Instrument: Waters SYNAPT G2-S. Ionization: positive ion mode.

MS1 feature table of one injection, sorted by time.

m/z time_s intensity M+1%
413.269 446 2.2e2 -
236.934 447 2.3e2 -
199.176 447 1.7e2 -
188.159 447 3.5e2 -
172.971 447 2.3e2 -
944.372 447 1.9e2 -
76.998 447 1.8e2 -
218.923 447 1.2e2 -
227.121 447 1.1e2 -
161.090 448 2.1e2 -
312.324 448 2.0e2 -
261.126 449 1.6e2 -
255.117 449 1.5e2 -
144.976 449 1.5e2 -
333.193 449 1.3e2 -
158.184 452 3.2e2 -
161.005 452 2.7e2 -
307.860 452 1.6e2 -
135.074 452 1.5e2 -
170.971 452 1.5e2 -
115.956 454 1.3e2 -
136.068 454 1.3e2 -
208.939 456 2.2e2 -
179.059 458 4.1e2 -
163.033 458 2.4e2 -
138.981 458 2.3e2 -
184.878 458 1.2e2 -
287.146 459 3.8e2 -
138.984 459 2.7e2 -
151.916 459 2.1e2 -
201.882 459 1.8e2 -
117.083 461 2.9e2 -
257.190 461 1.9e2 -
171.095 461 1.6e2 -
114.084 461 1.6e2 -
89.052 461 1.5e2 -
285.129 463 3.4e2 -
227.123 463 2.1e2 -
192.141 463 1.9e2 -
312.326 463 1.5e2 -
